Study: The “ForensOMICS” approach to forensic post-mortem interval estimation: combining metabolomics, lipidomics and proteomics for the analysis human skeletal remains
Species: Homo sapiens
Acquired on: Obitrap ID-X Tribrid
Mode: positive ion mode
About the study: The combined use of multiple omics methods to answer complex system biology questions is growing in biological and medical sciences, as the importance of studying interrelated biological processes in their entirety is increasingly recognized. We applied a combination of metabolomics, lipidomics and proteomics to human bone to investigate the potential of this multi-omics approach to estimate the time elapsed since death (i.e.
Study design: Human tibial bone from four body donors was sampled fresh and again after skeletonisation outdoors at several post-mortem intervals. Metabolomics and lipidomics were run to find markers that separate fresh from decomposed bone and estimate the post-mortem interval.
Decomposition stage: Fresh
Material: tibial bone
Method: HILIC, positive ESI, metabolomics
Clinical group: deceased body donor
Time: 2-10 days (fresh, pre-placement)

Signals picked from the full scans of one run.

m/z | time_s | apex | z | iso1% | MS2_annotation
394.3522 | 105 | 4.9e6 | 1 | 21 |
530.3463 | 105 | 4.9e6 | 1 | 34 |
317.2079 | 105 | 3.9e6 | - | - |
651.4715 | 105 | 3.8e6 | 1 | 41 |
277.2154 | 105 | 3.8e6 | 1 | 17 |
377.3258 | 105 | 3.2e6 | 1 | 17 |
443.3337 | 105 | 2.9e6 | 1 | 21 |
452.3941 | 105 | 2.4e6 | 1 | 27 |
422.3836 | 105 | 2.3e6 | 1 | 17 |
496.4200 | 105 | 2.3e6 | 1 | 26 |
399.3076 | 105 | 2.3e6 | 1 | 25 |
466.4093 | 105 | 2.1e6 | 1 | 20 |
279.2311 | 105 | 2.0e6 | 1 | 22 |
333.2992 | 105 | 2.0e6 | 1 | 15 |
408.3678 | 105 | 2.0e6 | 1 | 21 |
283.2624 | 105 | 2.0e6 | 1 | 14 |
529.4061 | 105 | 1.9e6 | 1 | 31 |
703.5052 | 105 | 1.9e6 | 1 | 24 |
441.3545 | 105 | 1.9e6 | 1 | 26 |
380.3368 | 105 | 1.8e6 | 1 | 22 |
350.3261 | 105 | 1.7e6 | 1 | 12 |
557.4376 | 105 | 1.7e6 | 1 | 37 |
513.4117 | 105 | 1.5e6 | 1 | 44 |
354.3362 | 105 | 1.4e6 | 1 | 23 |
669.4825 | 105 | 1.4e6 | 1 | 47 |
363.3100 | 105 | 1.3e6 | 1 | 23 |
601.4639 | 105 | 1.3e6 | 1 | 30 |
337.2002 | 105 | 1.2e6 | - | - |
385.2925 | 105 | 1.2e6 | - | - |
444.3789 | 105 | 1.2e6 | - | - |
319.2239 | 105 | 1.2e6 | - | - |
429.3179 | 105 | 1.2e6 | - | - |
725.5185 | 105 | 1.1e6 | 2 | 92 |
173.4593 | 105 | 1.1e6 | - | - |
659.9810 | 105 | 1.1e6 | - | - |
336.3253 | 105 | 1.1e6 | - | - |
328.3201 | 105 | 1.1e6 | 1 | 25 |
469.3897 | 105 | 1.0e6 | 1 | 22 |
658.4726 | 105 | 1.0e6 | 2 | 93 |
645.4902 | 105 | 1.0e6 | 1 | 51 |
487.3595 | 105 | 9.7e5 | - | - |
614.4458 | 105 | 9.6e5 | 2 | 95 |
319.2835 | 105 | 9.6e5 | 1 | 25 |
637.9676 | 105 | 9.6e5 | - | - |
435.3787 | 105 | 9.5e5 | - | - |
412.3895 | 105 | 9.5e5 | - | - |
711.5026 | 105 | 9.4e5 | 2 | 68 |
748.0332 | 105 | 9.3e5 | 2 | 45 |
770.0463 | 105 | 9.2e5 | - | - |
592.4327 | 105 | 9.1e5 | 2 | 60 |
355.2815 | 105 | 8.9e5 | - | - |
636.4588 | 105 | 8.9e5 | 2 | 117 |
573.4323 | 105 | 8.8e5 | 1 | 35 |
680.9868 | 105 | 8.5e5 | - | - |
570.4196 | 105 | 8.2e5 | 2 | 59 |
791.5572 | 105 | 8.1e5 | 2 | 57 |
523.2445 | 105 | 7.9e5 | - | - |
413.3234 | 105 | 7.8e5 | - | - |
457.3495 | 105 | 7.8e5 | - | - |
601.4370 | 105 | 7.7e5 | 2 | 80 |
388.2539 | 105 | 7.5e5 | - | - |
813.5703 | 105 | 7.2e5 | 1 | 17 |
303.2311 | 105 | 7.0e5 | - | - |
336.3100 | 105 | 6.9e5 | - | - |
689.5163 | 105 | 6.7e5 | 1 | 37 |
666.4690 | 105 | 6.7e5 | 2 | 45 |
411.2995 | 105 | 6.6e5 | - | - |
526.3936 | 105 | 6.5e5 | - | - |
600.4303 | 105 | 6.5e5 | 2 | 54 |
642.5136 | 105 | 6.3e5 | - | - |
548.4066 | 105 | 6.2e5 | 2 | 65 |
425.3651 | 105 | 6.2e5 | - | - |
452.3575 | 105 | 6.1e5 | - | - |
644.4566 | 105 | 6.0e5 | 2 | 57 |
421.3519 | 105 | 6.0e5 | - | - |
540.4092 | 105 | 5.8e5 | 1 | 52 |
353.2793 | 105 | 5.7e5 | 1 | 17 |
376.3184 | 105 | 5.7e5 | - | - |
479.4045 | 105 | 5.6e5 | - | - |
755.5283 | 105 | 5.6e5 | 1 | 48 |
578.4166 | 105 | 5.6e5 | 2 | 81 |
476.3051 | 105 | 5.6e5 | - | - |
617.4583 | 105 | 5.5e5 | 1 | 49 |
133.1008 | 105 | 5.4e5 | - | - |
427.3388 | 105 | 5.3e5 | - | - |
835.5826 | 105 | 5.3e5 | - | - |
622.4428 | 105 | 5.2e5 | - | - |
724.5113 | 105 | 5.2e5 | - | - |
151.0961 | 105 | 5.0e5 | - | - |
521.4510 | 105 | 5.0e5 | - | - |
326.3773 | 105 | 4.8e5 | - | - |
323.2560 | 105 | 4.8e5 | - | - |
321.2410 | 105 | 4.7e5 | - | - |
645.9654 | 105 | 4.7e5 | - | - |
633.4621 | 105 | 4.6e5 | - | - |
496.3838 | 105 | 4.6e5 | - | - |
323.2110 | 105 | 4.6e5 | - | - |
541.4495 | 105 | 4.5e5 | - | - |
962.6963 | 105 | 4.5e5 | 1 | 79 |
329.2465 | 105 | 4.3e5 | - | - |
564.3573 | 105 | 4.3e5 | - | - |
443.3036 | 105 | 4.2e5 | - | - |
520.3317 | 105 | 4.2e5 | - | - |
351.1797 | 105 | 4.1e5 | - | - |
467.2784 | 105 | 4.0e5 | - | - |
265.2519 | 105 | 3.9e5 | - | - |
482.3679 | 105 | 3.9e5 | - | - |
770.5480 | 105 | 3.9e5 | - | - |
244.1901 | 105 | 3.9e5 | - | - |
857.5962 | 105 | 3.8e5 | 2 | 75 |
419.3148 | 105 | 3.8e5 | - | - |
734.0183 | 105 | 3.7e5 | - | - |
515.3908 | 105 | 3.7e5 | - | - |
299.2573 | 105 | 3.7e5 | - | - |
341.2661 | 105 | 3.6e5 | - | - |
501.3752 | 105 | 3.6e5 | - | - |
698.5397 | 105 | 3.6e5 | - | - |
687.4314 | 105 | 3.5e5 | 2 | 47 |
733.5428 | 106 | 6.2e5 | - | - |
777.5682 | 106 | 4.7e5 | - | - |
661.4851 | 106 | 4.1e5 | - | - |
728.5867 | 107 | 1.1e7 | 1 | 42 |
772.6126 | 107 | 9.2e6 | 1 | 47 |
656.5293 | 107 | 6.1e6 | 1 | 40 |
482.4043 | 107 | 4.2e6 | 1 | 27 |
526.4302 | 107 | 3.1e6 | 1 | 30 |
424.3629 | 107 | 2.4e6 | - | - |
468.3887 | 107 | 2.0e6 | - | - |
540.4458 | 107 | 1.4e6 | - | - |
584.4719 | 107 | 8.4e5 | 1 | 40 |
313.2365 | 107 | 5.7e5 | - | - |
702.5622 | 107 | 4.4e5 | - | - |
300.2890 | 107 | 4.2e5 | - | - | Palmitoylethanolamide, C18H37NO2 [M+H]+
584.4356 | 107 | 4.2e5 | 1 | 25 |
383.2684 | 107 | 4.1e5 | - | - |
249.2053 | 109 | 5.0e5 | - | - |
512.4146 | 109 | 2.2e6 | - | - |
330.2631 | 109 | 1.6e6 | 1 | 13 | C18H36NO4+
702.4980 | 109 | 5.3e5 | - | - |
358.2406 | 109 | 4.4e5 | - | - |
860.6646 | 110 | 1.3e7 | 1 | 50 |
904.6907 | 110 | 1.2e7 | 1 | 52 |
816.6388 | 110 | 1.2e7 | 1 | 50 |
948.7169 | 110 | 9.3e6 | 1 | 52 |
788.6075 | 110 | 7.8e6 | 1 | 47 |
832.6336 | 110 | 7.1e6 | 1 | 45 |
744.5818 | 110 | 6.8e6 | 1 | 43 |
700.5554 | 110 | 5.8e6 | 1 | 42 |
570.4562 | 110 | 3.3e6 | 1 | 32 |
614.4823 | 110 | 2.6e6 | 1 | 36 |
395.3628 | 110 | 2.3e6 | - | - |
556.4406 | 110 | 1.9e6 | - | - |
658.5085 | 110 | 1.8e6 | 1 | 41 |
600.4667 | 110 | 1.6e6 | - | - |
702.5345 | 110 | 1.1e6 | 1 | 32 |
644.4934 | 110 | 1.0e6 | - | - |
335.2189 | 110 | 9.9e5 | 1 | 22 | C18H32NaO4+
878.6657 | 110 | 8.4e5 | 1 | 23 |
297.2416 | 110 | 7.7e5 | 1 | 17 |
628.4982 | 110 | 6.4e5 | 1 | 36 |
672.5244 | 110 | 6.0e5 | 1 | 36 |
453.4159 | 110 | 5.7e5 | 1 | 36 |
293.2103 | 110 | 4.5e5 | 1 | 22 | C18H29O3+
642.4919 | 110 | 4.3e5 | - | - |
716.5499 | 110 | 3.9e5 | 1 | 47 |
638.9712 | 111 | 9.4e5 | - | - |
396.3662 | 111 | 5.9e5 | - | - |
301.2153 | 111 | 4.3e5 | - | - |
228.1951 | 112 | 1.0e6 | 1 | 17 |
474.8622 | 112 | 5.8e5 | 2 | 47 |
659.4798 | 113 | 1.0e7 | 2 | 69 |
483.3757 | 113 | 7.1e6 | 2 | 57 |
601.4380 | 113 | 5.9e6 | 1 | 27 |
460.8468 | 113 | 4.0e5 | - | - |
527.4014 | 114 | 2.8e7 | 2 | 59 |
505.3887 | 114 | 2.2e7 | 2 | 55 |
703.5058 | 114 | 1.1e7 | 2 | 67 |
681.4926 | 114 | 9.8e6 | 2 | 72 |
992.7426 | 114 | 9.1e6 | 1 | 56 |
725.5190 | 114 | 8.5e6 | 2 | 89 |
876.6592 | 114 | 7.4e6 | 1 | 45 |
920.6855 | 114 | 6.8e6 | 1 | 58 |
623.4509 | 114 | 6.3e6 | 2 | 70 |
645.4640 | 114 | 5.7e6 | 2 | 89 |
667.4772 | 114 | 5.6e6 | 2 | 62 |
469.3600 | 114 | 4.7e6 | 2 | 46 |
496.8755 | 114 | 9.4e5 | 2 | 47 |
746.5607 | 114 | 8.9e5 | 1 | 34 |
344.2253 | 114 | 7.4e5 | 1 | 22 |
688.5189 | 114 | 6.8e5 | - | - |
330.2089 | 114 | 5.8e5 | - | - |
732.5452 | 114 | 5.5e5 | - | - |
690.9947 | 114 | 5.2e5 | - | - |
848.6286 | 114 | 3.4e5 | - | - |
748.0334 | 114 | 5.2e6 | 2 | 45 |
482.8600 | 115 | 7.3e5 | - | - |
491.3732 | 115 | 1.2e7 | 2 | 52 |
689.4901 | 115 | 4.5e6 | 2 | 80 |
540.9011 | 115 | 8.9e5 | 2 | 42 |
518.8882 | 115 | 6.8e5 | 2 | 51 |
562.9143 | 115 | 6.4e5 | - | - |
790.5858 | 115 | 6.0e5 | - | - |
519.0412 | 115 | 3.9e5 | - | - |
571.4274 | 116 | 6.0e7 | 2 | 64 |
549.4145 | 116 | 4.1e7 | 2 | 63 |
513.3859 | 116 | 2.2e7 | 2 | 55 |
964.7118 | 116 | 7.1e6 | 1 | 53 |
747.5320 | 116 | 6.5e6 | 1 | 36 |
769.5447 | 116 | 5.6e6 | 2 | 81 |
711.5034 | 116 | 4.8e6 | 2 | 75 |
733.5165 | 116 | 4.6e6 | 2 | 78 |
791.5577 | 116 | 4.3e6 | 2 | 92 |
813.5714 | 116 | 3.1e6 | 2 | 83 |
755.5293 | 116 | 3.1e6 | 2 | 96 |
548.3920 | 116 | 1.8e6 | 3 | 113 |
777.5420 | 116 | 1.8e6 | 2 | 101 |
835.5841 | 116 | 1.6e6 | 2 | 106 |
533.7167 | 116 | 1.6e6 | 3 | 88 |
563.0672 | 116 | 1.4e6 | 3 | 106 |
857.5970 | 116 | 9.0e5 | 2 | 107 |
524.3731 | 116 | 6.9e5 | 3 | 90 |
834.6135 | 116 | 6.2e5 | - | - |
776.5709 | 116 | 4.1e5 | - | - |
535.3990 | 117 | 2.3e7 | 2 | 57 |
173.4608 | 117 | 1.5e6 | - | - |
577.7425 | 117 | 1.3e6 | 3 | 88 |
504.8734 | 117 | 7.2e5 | - | - |
526.8859 | 117 | 4.4e5 | - | - |
593.4405 | 117 | 4.8e7 | 2 | 65 |
539.0483 | 117 | 7.9e5 | 3 | 111 |
584.9272 | 117 | 7.0e5 | - | - |
570.9122 | 117 | 3.9e5 | - | - |
557.4117 | 118 | 2.2e7 | 2 | 63 |
799.5554 | 118 | 9.7e5 | 2 | 76 |
553.7235 | 118 | 5.6e5 | 3 | 113 |
858.6003 | 118 | 5.5e5 | - | - |
821.5681 | 118 | 4.5e5 | 2 | 111 |
606.9398 | 118 | 6.9e5 | - | - |
843.5809 | 118 | 4.3e5 | - | - |
901.6233 | 118 | 3.6e5 | 2 | 112 |
615.4535 | 119 | 4.7e7 | 2 | 68 |
579.4248 | 119 | 2.8e7 | 2 | 66 |
313.2365 | 119 | 2.4e6 | 1 | 21 | C18H33O4+
353.2294 | 119 | 7.0e5 | - | - |
592.4184 | 119 | 6.6e5 | 3 | 102 |
607.0936 | 119 | 6.4e5 | 3 | 77 |
543.3965 | 119 | 6.3e5 | 2 | 93 |
879.6098 | 119 | 6.3e5 | 2 | 83 |
568.3991 | 119 | 5.6e5 | 3 | 80 |
583.0745 | 119 | 4.5e5 | 3 | 100 |
521.3833 | 119 | 4.2e5 | 2 | 73 |
637.4667 | 119 | 6.7e7 | 2 | 74 |
659.4798 | 119 | 6.6e7 | 2 | 71 |
601.4380 | 119 | 3.7e7 | 2 | 67 |
628.9529 | 119 | 5.8e5 | - | - |
636.4447 | 119 | 5.6e5 | 3 | 75 |
621.7684 | 119 | 4.2e5 | - | - |
924.1382 | 119 | 4.0e5 | - | - |
592.9255 | 119 | 3.6e5 | - | - |
251.1845 | 120 | 6.1e5 | 1 | 21 |
126.0545 | 121 | 8.2e5 | - | - | C6H8NO2+
614.9392 | 121 | 5.2e5 | - | - |
695.5071 | 121 | 3.6e5 | - | - |
681.4926 | 121 | 4.9e7 | 2 | 76 |
623.4510 | 121 | 2.8e7 | 2 | 67 |
565.4093 | 121 | 5.3e5 | 2 | 75 |
650.9666 | 121 | 5.3e5 | 2 | 77 |
672.9801 | 121 | 4.5e5 | 2 | 86 |
645.4641 | 122 | 3.0e7 | 2 | 72 |
636.9523 | 122 | 4.5e5 | - | - |
309.2051 | 122 | 3.7e5 | - | - | C18H29O4+
703.5057 | 122 | 4.9e7 | 2 | 81 |
694.9925 | 122 | 5.8e5 | 2 | 62 |
587.4224 | 122 | 4.8e5 | - | - |
667.4773 | 123 | 3.5e7 | 2 | 71 |
173.4588 | 123 | 1.3e6 | - | - |
717.0054 | 123 | 5.0e5 | 2 | 88 |
338.2682 | 123 | 6.7e5 | - | - |
658.9639 | 123 | 5.4e5 | - | - |
725.5188 | 124 | 6.7e7 | 2 | 76 |
312.2525 | 124 | 9.0e5 | - | - |
609.4355 | 124 | 8.2e5 | 2 | 43 |
747.5321 | 125 | 9.0e7 | 2 | 79 |
769.5448 | 125 | 6.3e7 | 2 | 83 |
711.5035 | 125 | 5.2e7 | 2 | 78 |
689.4903 | 125 | 5.2e7 | 2 | 78 |
363.2195 | 125 | 3.2e6 | 1 | 15 |
653.4618 | 125 | 1.1e6 | 2 | 64 |
631.4485 | 125 | 1.1e6 | 2 | 70 |
385.2018 | 125 | 6.1e5 | - | - |
519.0412 | 125 | 2.1e6 | 3 | 95 |
226.1795 | 126 | 1.9e6 | 1 | 14 |
791.5577 | 127 | 5.2e7 | 2 | 82 |
755.5291 | 127 | 3.9e7 | 2 | 84 |
733.5165 | 127 | 3.9e7 | 2 | 80 |
813.5707 | 127 | 3.7e7 | 2 | 86 |
533.7166 | 127 | 1.2e7 | 3 | 84 |
697.4879 | 127 | 1.0e6 | 2 | 42 |
675.4748 | 127 | 9.4e5 | 2 | 66 |
244.1900 | 127 | 6.5e5 | - | - |
354.2634 | 127 | 5.2e5 | - | - |
548.3919 | 127 | 2.1e7 | 3 | 85 |
509.6974 | 127 | 1.6e6 | 3 | 79 |
528.0416 | 127 | 7.8e5 | 3 | 137 |
542.7165 | 127 | 7.1e5 | 3 | 76 |
524.3729 | 128 | 6.8e6 | 3 | 90 |
835.5836 | 128 | 2.3e7 | 2 | 88 |
777.5422 | 128 | 2.1e7 | 2 | 84 |
563.0670 | 128 | 2.1e7 | 3 | 90 |
539.0480 | 128 | 1.2e7 | 3 | 81 |
380.2769 | 128 | 1.3e6 | 1 | 13 |
557.3911 | 128 | 6.4e5 | 3 | 115 |
719.5011 | 128 | 6.2e5 | 2 | 89 |
518.6979 | 128 | 4.6e5 | - | - |
356.2791 | 128 | 3.7e5 | - | - |
799.5550 | 129 | 1.4e7 | 2 | 83 |
577.7424 | 129 | 1.4e7 | 3 | 101 |
857.5964 | 129 | 1.3e7 | 2 | 92 |
340.2839 | 129 | 1.0e7 | 1 | 24 |
821.5683 | 129 | 6.1e6 | 2 | 82 |
358.2945 | 129 | 3.2e6 | 1 | 21 | C20H40NO4+
338.2681 | 129 | 1.3e6 | 1 | 22 |
173.4609 | 129 | 1.1e6 | - | - |
533.3730 | 129 | 5.9e5 | - | - |
741.5134 | 129 | 5.7e5 | 2 | 118 |
763.5269 | 129 | 4.1e5 | - | - |
360.2528 | 129 | 4.0e5 | - | - |
553.7235 | 129 | 8.0e6 | 3 | 94 |
336.2524 | 129 | 1.3e6 | 1 | 21 |
212.1638 | 129 | 9.7e5 | - | - | C12H22NO2+
548.0481 | 129 | 7.3e5 | - | - |
572.0658 | 129 | 6.6e5 | 3 | 98 |
372.2741 | 129 | 5.7e5 | - | - | C20H38NO5+
312.2523 | 129 | 3.7e5 | - | - |
593.4207 | 130 | 1.8e6 | - | - |
377.2298 | 130 | 4.0e5 | - | - |
593.7552 | 131 | 5.9e5 | - | - |
126.0545 | 132 | 7.3e5 | - | - | C6H8NO2+
586.7427 | 132 | 3.7e5 | - | - |
592.4179 | 132 | 1.0e7 | 3 | 97 |
607.0935 | 132 | 9.0e6 | 3 | 101 |
568.3988 | 132 | 7.1e6 | 3 | 86 |
326.3773 | 132 | 5.0e6 | 1 | 22 | C22H48N+
353.2295 | 132 | 9.3e5 | 1 | 18 |
295.2259 | 132 | 3.8e5 | - | - | C18H31O3+
393.2247 | 132 | 3.6e5 | - | - |
843.5815 | 133 | 7.0e6 | 2 | 84 |
901.6232 | 133 | 7.0e6 | 2 | 95 |
879.6100 | 133 | 6.7e6 | 2 | 97 |
583.0744 | 133 | 5.7e6 | 3 | 90 |
865.5946 | 133 | 4.6e6 | 2 | 95 |
923.6364 | 133 | 3.6e6 | 2 | 97 |
332.3304 | 133 | 9.0e5 | 1 | 29 |
348.2738 | 133 | 8.8e5 | 1 | 15 |
130.1586 | 134 | 5.7e5 | - | - |
304.2991 | 134 | 1.9e6 | 1 | 21 |
298.3461 | 134 | 4.7e5 | 1 | 21 | C20H44N+
621.7688 | 135 | 6.2e6 | 3 | 102 |
242.2836 | 135 | 8.0e5 | 1 | 17 | C16H36N+
598.7529 | 135 | 7.3e5 | - | - |
284.3304 | 135 | 4.1e5 | - | - |
636.4441 | 139 | 5.7e6 | 3 | 107 |
651.1194 | 139 | 5.0e6 | 3 | 105 |
612.4249 | 139 | 4.7e6 | 3 | 96 |
597.7497 | 139 | 3.6e6 | 3 | 98 |
945.6492 | 139 | 3.5e6 | 2 | 104 |
909.6204 | 139 | 3.3e6 | 2 | 95 |
627.1003 | 139 | 3.0e6 | 3 | 103 |
967.6624 | 139 | 2.8e6 | 2 | 110 |
665.7950 | 139 | 2.7e6 | 3 | 102 |
887.6074 | 139 | 2.6e6 | 2 | 104 |
931.6334 | 139 | 1.6e6 | 2 | 91 |
989.6758 | 139 | 1.4e6 | 2 | 100 |
593.9423 | 139 | 6.8e5 | - | - |
733.5159 | 139 | 6.0e5 | - | - |
579.4249 | 139 | 5.5e5 | - | - |
792.0594 | 139 | 5.2e5 | - | - |
756.0302 | 139 | 4.2e5 | - | - |
777.5416 | 139 | 3.7e5 | - | - |
858.0984 | 139 | 3.6e5 | - | - |
799.5552 | 139 | 3.6e5 | 2 | 60 |
836.0854 | 139 | 3.6e5 | - | - |
476.3055 | 139 | 3.6e5 | - | - |
754.5216 | 139 | 3.5e5 | 2 | 57 |
258.2782 | 139 | 3.7e5 | - | - |
114.0908 | 141 | 1.6e6 | 1 | 6 | C6H12NO+
628.1032 | 141 | 8.1e5 | - | - |
173.4589 | 141 | 4.6e5 | - | - |
411.3212 | 141 | 4.5e5 | 1 | 32 | C23H43N2O4+
680.4706 | 143 | 2.3e6 | 3 | 98 |
641.7758 | 143 | 1.8e6 | 3 | 97 |
953.6469 | 143 | 9.5e5 | 2 | 104 |
290.2471 | 143 | 5.7e5 | 1 | 23 | C19H32NO+
400.3781 | 143 | 4.5e5 | 1 | 23 |
258.1119 | 143 | 3.8e5 | 1 | 13 | C15H16NO3+
656.4516 | 144 | 2.0e6 | 3 | 104 |
695.1460 | 144 | 1.9e6 | 3 | 122 |
671.1269 | 144 | 1.6e6 | 3 | 94 |
709.8213 | 144 | 1.4e6 | 3 | 113 |
409.3058 | 144 | 1.1e6 | 1 | 25 |
